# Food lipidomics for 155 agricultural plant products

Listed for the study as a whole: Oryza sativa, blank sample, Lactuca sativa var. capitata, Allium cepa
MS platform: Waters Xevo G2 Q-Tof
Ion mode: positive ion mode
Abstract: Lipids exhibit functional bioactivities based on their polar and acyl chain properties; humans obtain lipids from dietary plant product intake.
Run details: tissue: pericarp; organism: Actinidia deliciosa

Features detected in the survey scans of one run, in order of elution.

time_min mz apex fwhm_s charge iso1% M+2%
2.49 247.243 6.5e2 4 - - -
2.49 335.238 4.9e2 4 - - -
2.49 532.392 4.7e2 5 - - -
2.50 565.408 3.4e2 5 - - -
2.50 139.123 3.2e2 3 - - -
2.50 424.265 3.0e2 4 - - -
2.51 190.959 8.6e2 10 - - -
2.51 181.123 6.2e2 3 - - -
2.51 603.425 3.8e2 4 - - -
2.51 266.254 3.1e2 4 - - -
2.52 371.106 3.2e2 5 - - -
2.55 271.276 6.1e2 7 - - -
2.55 514.392 7.0e2 4 - - -
2.55 451.359 3.6e2 4 - - -
2.57 265.250 1.0e3 4 - - -
2.57 499.375 7.6e2 5 - - -
2.57 201.163 5.6e2 4 - - -
2.57 235.170 4.3e2 4 - - -
2.57 391.338 4.2e2 4 - - -
2.58 572.456 3.3e2 4 - - -
2.60 149.933 7.7e2 10 - - -
2.60 562.395 6.7e2 4 - - -
2.60 170.131 6.5e2 9 - - -
2.61 147.935 5.7e2 3 - - -
2.61 171.153 5.0e2 4 - - -
2.61 371.100 3.4e2 4 - - -
2.61 567.386 5.4e2 5 - - -
2.61 284.289 4.0e2 4 - - -
2.61 171.132 4.0e2 1 - - -
2.61 565.410 3.0e2 3 - - -
2.61 149.023 5.8e2 2 - - -
2.61 391.288 3.8e2 7 - - -
2.61 445.368 2.9e2 3 - - -
2.62 455.346 3.9e2 2 - - -
2.62 129.104 3.4e2 4 - - -
2.62 118.088 3.4e2 7 - - -
2.62 414.310 3.2e2 3 - - -
2.63 271.280 8.4e2 2 - - -
2.63 215.022 5.3e2 5 - - -
2.63 585.417 5.1e2 2 - - -
2.63 528.422 5.8e2 4 - - -
2.63 700.561 5.2e2 1 - - -
2.63 335.239 4.4e2 5 - - -
2.63 562.378 3.7e2 3 - - -
2.63 199.169 3.3e2 3 - - -
2.64 565.420 5.0e2 2 - - -
2.64 111.093 4.2e2 4 - - -
2.65 147.932 9.9e2 17 - - -
2.65 829.509 3.1e2 5 - - -
2.65 429.377 3.0e2 2 - - -
2.65 412.335 2.9e2 3 - - -
2.66 607.285 4.2e2 3 - - -
2.67 585.422 3.9e2 3 - - -
2.67 210.129 3.8e2 3 - - -
2.67 441.374 3.0e2 2 - - -
2.68 188.954 6.1e2 1 - - -
2.68 281.214 5.7e2 2 - - -
2.68 415.315 3.2e2 1 - - -
2.68 788.527 3.2e2 2 - - -
2.68 308.290 3.1e2 1 - - -
2.68 824.527 4.5e2 2 - - -
2.68 812.542 3.2e2 3 - - -
2.69 567.406 7.6e2 3 - - -
2.69 824.566 3.9e2 2 - - -
2.69 584.407 3.4e2 2 - - -
2.69 656.519 2.9e2 2 - - -
2.69 445.372 6.1e2 3 - - -
2.69 391.292 3.8e2 3 - - -
2.70 612.500 6.3e2 3 - - -
2.70 114.090 2.9e2 2 - - -
2.71 484.398 5.1e2 2 - - -
2.71 173.135 3.5e2 3 - - -
2.71 284.296 3.2e2 2 - - -
2.71 987.616 3.2e2 4 - - -
2.71 128.107 7.7e2 1 - - -
2.71 193.158 6.7e2 3 - - -
2.71 209.155 4.9e2 2 - - -
2.71 125.108 4.4e2 2 - - -
2.71 443.348 3.3e2 2 - - -
2.72 445.386 7.4e2 3 - - -
2.72 328.315 6.2e2 1 - - -
2.72 211.169 5.3e2 3 - - -
2.72 613.509 2.9e2 3 - - -
2.72 417.343 6.8e2 2 - - -
2.72 427.359 6.5e2 2 - - -
2.72 175.150 4.9e2 2 - - -
2.73 395.365 4.1e2 3 - - -
2.73 226.179 3.4e2 3 - - -
2.73 714.563 2.9e2 2 - - -
2.73 229.198 5.1e2 4 - - -
2.73 991.558 3.6e2 2 - - -
2.73 586.459 3.4e2 5 - - -
2.73 484.406 5.0e2 2 - - -
2.73 567.390 3.9e2 3 - - -
2.73 443.366 3.4e2 2 - - -
2.74 582.408 2.9e2 3 - - -
2.74 986.595 6.4e2 5 - - -
2.74 584.420 6.1e2 6 - - -
2.74 409.319 3.0e2 2 - - -
2.75 602.434 7.1e2 2 - - -
2.75 149.023 4.6e2 3 - - -
2.76 810.528 9.1e2 6 1 52 -
2.76 310.310 8.4e2 2 - - -
2.76 190.952 5.3e2 5 - - -
2.76 215.020 3.8e2 3 - - -
2.76 375.268 3.0e2 3 - - -
2.76 568.476 7.5e2 2 - - -
2.76 788.541 3.4e2 4 - - -
2.76 501.389 5.8e2 3 - - -
2.76 794.519 5.5e2 6 - - -
2.76 215.015 5.1e2 6 - - -
2.76 670.552 4.4e2 3 - - -
2.76 199.173 3.0e2 4 - - -
2.76 429.365 3.0e2 5 - - -
2.77 128.111 3.3e2 7 - - -
2.77 339.273 3.1e2 5 - - -
2.77 440.372 2.9e2 5 - - -
2.77 542.441 2.8e2 2 - - -
2.78 328.320 6.9e2 4 - - -
2.78 602.422 4.2e2 3 - - -
2.78 392.284 2.9e2 2 - - -
2.79 151.127 3.9e2 4 - - -
2.80 190.962 4.6e2 4 - - -
2.80 795.531 4.5e2 5 - - -
2.80 762.483 3.4e2 4 - - -
2.80 832.511 3.2e2 5 - - -
2.81 170.129 5.7e2 8 - - -
2.81 626.513 5.4e2 4 - - -
2.81 831.492 3.9e2 4 - - -
2.81 481.396 3.5e2 6 - - -
2.82 171.152 5.4e2 5 - - -
2.82 804.534 4.8e2 3 - - -
2.83 190.959 5.2e2 11 - - -
2.83 339.269 3.3e2 6 - - -
2.83 481.388 3.3e2 4 - - -
2.83 213.185 3.0e2 5 - - -
2.84 169.135 5.4e2 19 - - -
2.84 788.531 4.6e2 5 - - -
2.85 566.375 7.2e2 3 - - -
2.85 502.382 5.1e2 4 - - -
2.85 327.272 4.9e2 2 - - -
2.85 211.172 3.9e2 4 - - -
2.85 173.133 3.2e2 3 - - -
2.86 227.166 5.4e2 2 - - -
2.86 193.161 5.3e2 3 - - -
2.86 417.367 3.1e2 4 - - -
2.87 445.383 3.3e2 3 - - -
2.88 286.302 6.9e2 4 - - -
2.88 439.364 4.0e2 4 - - -
2.88 431.348 5.3e2 4 - - -
2.88 349.255 4.5e2 4 - - -
2.88 481.367 3.0e2 3 - - -
2.89 433.329 9.6e2 3 - - -
2.89 814.554 3.8e2 9 - - -
2.89 328.325 3.3e2 7 - - -
2.90 147.936 6.5e2 9 - - -
2.90 147.927 4.5e2 5 - - -
2.90 638.466 4.2e2 2 - - -
2.90 199.168 3.3e2 4 - - -
2.90 392.281 2.8e2 3 - - -
2.91 652.475 3.5e2 2 - - -
2.91 666.496 4.1e2 3 1 63 -
2.91 183.145 3.4e2 2 - - -
2.92 583.413 6.9e2 5 - - -
2.92 391.279 7.2e2 2 - - -
2.92 824.540 3.8e2 1 - - -
2.92 520.345 4.0e2 2 - - -
2.92 363.275 3.9e2 9 - - -
2.93 566.383 4.5e2 8 - - -
2.93 407.313 6.1e2 4 - - -
2.93 351.270 4.2e2 4 - - -
2.94 293.286 4.6e2 2 - - -
2.95 219.176 3.8e2 6 - - -
2.95 177.056 3.4e2 5 - - -
2.95 665.469 3.4e2 6 - - -
2.97 421.328 6.2e2 4 - - -
2.97 170.131 5.5e2 9 - - -
2.97 630.404 4.5e2 8 - - -
2.97 829.502 4.4e2 5 - - -
2.97 422.344 4.4e2 2 - - -
2.97 427.354 3.2e2 8 - - -
2.98 806.543 8.2e2 5 - - -
2.98 147.932 8.2e2 14 - - -
2.98 789.520 6.1e2 5 - - -
2.98 454.368 4.3e2 3 - - -
2.98 417.332 3.8e2 7 - - -
2.98 774.542 3.4e2 4 - - -
2.98 442.386 2.9e2 5 - - -
2.99 789.500 5.0e2 6 - - -
2.99 377.323 4.0e2 6 - - -
3.00 433.329 7.8e2 4 - - -
3.00 203.173 5.5e2 3 - - -
3.00 329.285 2.9e2 3 - - -
3.01 608.429 7.3e2 4 - - -
3.01 452.336 5.0e2 2 - - -
3.03 510.404 5.2e2 4 - - -
3.03 353.289 4.4e2 8 - - -
3.03 111.091 4.2e2 7 - - -
3.03 332.293 3.8e2 5 - - -
3.03 796.546 5.2e2 1 - - -
3.03 585.429 3.6e2 4 - - -
3.03 177.052 3.1e2 2 - - -
3.04 794.523 4.2e2 4 - - -
3.04 407.365 3.5e2 3 - - -
3.04 425.384 3.4e2 3 - - -
3.04 377.291 3.6e2 2 - - -
3.05 409.332 7.2e2 3 - - -
3.05 129.102 4.1e2 2 - - -
3.05 485.402 3.1e2 2 - - -
3.05 363.272 3.0e2 2 - - -
3.06 567.420 4.2e2 3 - - -
3.07 798.562 3.3e2 4 - - -
3.09 190.956 5.4e2 4 - - -
3.09 583.416 3.3e2 4 - - -
3.11 437.346 5.0e2 4 - - -
3.11 188.963 3.9e2 6 - - -
3.11 423.337 3.6e2 4 - - -
3.12 191.070 6.3e2 6 - - -
3.12 429.242 3.5e2 7 - - -
3.12 414.273 3.0e2 6 - - -
3.13 422.326 5.5e2 6 - - -
3.13 171.150 5.1e2 7 - - -
3.13 990.641 5.0e2 3 1 82 -
3.13 261.149 4.5e2 4 - - -
3.13 210.089 3.1e2 4 - - -
3.13 736.492 8.1e2 4 1 25 -
3.13 449.343 5.3e2 3 - - -
3.13 462.362 4.0e2 2 - - -
3.13 478.350 3.9e2 2 - - -
3.13 128.109 3.5e2 3 - - -
3.14 719.464 5.8e2 5 - - -
3.15 789.525 5.8e2 4 - - -
3.15 799.553 3.8e2 3 - - -
3.15 832.571 3.0e2 4 - - -
3.16 596.520 3.3e2 3 - - -
3.16 720.436 3.3e2 4 - - -
3.16 754.501 2.8e2 4 - - -
3.17 796.547 5.7e2 3 - - -
3.17 585.437 5.4e2 4 1 56 -
3.17 728.498 4.8e2 4 - - -
3.18 372.326 9.1e2 3 - - -
3.18 400.337 9.0e2 3 - - -
3.18 789.538 6.4e2 2 - - -
3.18 712.504 5.5e2 2 - - -
3.18 771.531 5.0e2 4 - - -
3.18 713.504 4.6e2 1 - - -
3.18 808.566 4.0e2 4 1 44 -
3.18 729.494 3.7e2 2 - - -
3.18 799.560 9.5e2 2 - - -
3.18 816.544 4.9e2 3 1 49 -
3.18 114.090 3.8e2 1 - - -
3.18 449.365 3.3e2 1 - - -
3.18 147.932 9.8e2 8 - - -
3.18 592.461 5.4e2 4 - - -
3.18 259.189 4.8e2 1 - - -
3.18 367.298 3.9e2 2 - - -
3.18 813.508 3.4e2 3 - - -
3.18 129.055 3.1e2 2 - - -
3.19 592.438 6.1e2 2 - - -
3.19 719.450 4.0e2 1 - - -
3.19 169.125 3.3e2 2 - - -
3.19 814.571 8.8e2 5 1 61 -
3.19 730.488 6.7e2 2 - - -
3.19 367.358 5.6e2 2 - - -
3.19 183.147 3.7e2 2 - - -
3.20 461.358 7.4e2 7 1 42 -
3.20 552.478 6.2e2 2 - - -
3.20 861.474 3.9e2 3 - - -
3.20 147.065 3.4e2 4 - - -
3.20 808.553 4.6e2 2 - - -
3.20 800.562 4.3e2 4 - - -
3.20 377.285 3.1e2 5 - - -
3.21 461.367 8.4e2 3 - - -
3.21 773.560 3.9e2 3 - - -
3.21 771.545 3.0e2 1 - - -
3.21 796.543 7.9e2 3 1 80 -
3.21 568.419 6.7e2 2 - - -
3.21 171.148 5.0e2 2 - - -
3.21 419.328 3.4e2 2 - - -
3.21 191.065 3.1e2 2 - - -
3.21 338.256 3.0e2 1 - - -
3.22 861.490 6.2e2 2 1 27 -
3.22 586.426 5.0e2 2 - - -
3.22 399.324 4.6e2 3 - - -
3.22 816.575 4.1e2 2 - - -
3.22 111.094 2.9e2 4 - - -
3.22 149.932 9.1e2 4 - - -
3.22 190.957 7.3e2 12 - - -
3.22 417.345 4.5e2 3 - - -
3.22 537.421 4.0e2 2 - - -
3.22 170.131 3.5e2 1 - - -
3.22 343.302 7.9e2 1 - - -
3.22 432.377 3.0e2 3 - - -
3.23 469.419 5.2e2 2 - - -
3.23 712.483 3.0e2 3 - - -
3.23 415.324 9.9e2 1 - - -
3.23 751.570 7.4e2 1 - - -
3.23 125.106 6.2e2 1 - - -
3.23 808.543 4.0e2 3 - - -
3.23 215.020 3.8e2 3 - - -
3.23 355.307 3.5e2 3 - - -
3.24 188.961 7.0e2 3 - - -
3.24 449.353 6.9e2 2 - - -
3.24 469.428 5.8e2 4 - - -
3.24 150.028 4.6e2 4 - - -
3.24 170.127 4.5e2 1 - - -
3.24 874.532 4.4e2 3 - - -
3.24 878.484 4.0e2 1 - - -
3.24 428.360 3.6e2 3 - - -
3.24 396.303 5.2e2 3 - - -
3.24 409.353 3.7e2 2 - - -
3.25 367.303 5.5e2 6 - - -
3.25 566.370 5.1e2 5 - - -
3.26 177.054 8.6e2 4 - - -
3.26 586.418 6.7e2 5 - - -
3.27 461.361 9.7e2 4 - - -
3.27 580.463 8.5e2 4 - - -
3.27 451.358 4.8e2 3 - - -
3.27 379.300 3.3e2 8 - - -
3.27 791.567 3.1e2 4 - - -
3.28 586.447 4.8e2 3 - - -
3.29 790.550 7.9e2 7 - - -
3.29 657.434 5.9e2 7 - - -
3.29 613.391 5.9e2 4 - - -
3.29 351.292 2.9e2 4 - - -
3.30 533.392 1.0e3 3 - - -
3.30 1166.886 1.0e3 4 1 42 -
3.30 694.518 7.9e2 6 - - -
3.30 311.273 5.1e2 4 - - -
3.30 714.504 4.3e2 5 - - -
3.30 555.362 3.3e2 6 - - -
3.30 782.577 3.3e2 5 - - -
3.30 715.503 3.2e2 7 - - -
3.30 433.369 2.9e2 3 - - -
3.32 177.057 4.0e2 4 - - -
3.32 149.927 5.1e2 6 - - -
3.32 832.530 4.4e2 4 - - -
3.32 773.552 4.2e2 5 - - -
3.33 816.578 4.1e2 4 - - -
3.33 722.524 3.4e2 5 - - -
3.34 653.472 6.7e2 3 - - -
3.34 447.381 3.4e2 3 - - -
3.34 128.109 3.3e2 6 - - -
3.35 431.351 8.4e2 4 - - -
3.35 828.590 3.4e2 4 - - -
3.35 435.338 3.2e2 5 - - -
3.35 501.400 2.8e2 3 - - -
3.36 170.133 5.2e2 7 - - -
3.36 443.345 3.3e2 4 - - -
3.37 952.607 8.4e2 4 - - -
3.37 219.174 7.2e2 5 - - -
3.37 512.435 5.9e2 6 - - -
3.37 369.323 5.2e2 8 - - -
3.37 171.148 5.0e2 10 - - -
3.39 798.561 4.4e2 7 - - -
3.39 279.154 4.1e2 5 - - -
3.39 608.496 3.7e2 4 - - -
3.39 111.091 3.6e2 9 - - -
3.40 301.214 3.0e2 5 - - -
3.42 398.320 6.8e2 3 - - -
3.42 392.291 5.9e2 5 - - -
3.42 452.407 4.0e2 4 - - -
3.44 167.029 4.9e2 6 - - -
3.44 640.507 3.0e2 3 - - -
3.45 340.351 6.6e2 3 - - -
3.45 778.530 5.3e2 3 - - -
3.45 566.388 4.2e2 8 - - -
3.45 402.346 9.9e2 4 - - -
3.45 338.283 9.5e2 3 - - -
3.45 798.572 5.7e2 5 - - -
3.45 128.104 4.4e2 3 - - -
3.45 169.131 3.4e2 3 - - -
3.46 421.331 2.9e2 3 - - -
3.47 429.366 9.3e2 14 - - -
3.47 170.129 6.5e2 20 - - -
3.47 415.317 5.2e2 2 - - -
3.47 188.954 3.6e2 8 - - -
3.47 381.318 2.9e2 6 - - -
3.49 171.143 3.1e2 7 - - -
3.51 586.434 1.1e3 4 - - -
3.51 800.559 6.1e2 12 - - -
3.51 627.452 4.0e2 9 - - -
3.55 803.591 5.5e2 18 - - -
3.57 383.340 2.8e2 16 - - -
3.60 780.440 4.4e2 8 - - -
3.63 1523.043 9.4e2 5 - - -
3.63 838.603 6.5e2 6 - - -
3.63 645.471 5.7e2 6 - - -
3.63 1493.970 3.8e2 3 - - -
3.63 803.549 3.7e2 11 - - -
3.64 402.342 7.4e2 4 - - -
3.64 463.380 6.6e2 5 - - -
3.64 767.527 6.4e2 9 - - -
3.64 1525.040 4.5e2 4 - - -
3.64 778.302 4.4e2 9 - - -
3.67 417.341 1.0e3 6 - - -
3.67 688.498 3.5e2 5 - - -
3.68 711.467 4.2e2 11 - - -
3.70 959.644 9.4e2 5 - - -
3.70 540.464 7.6e2 7 - - -
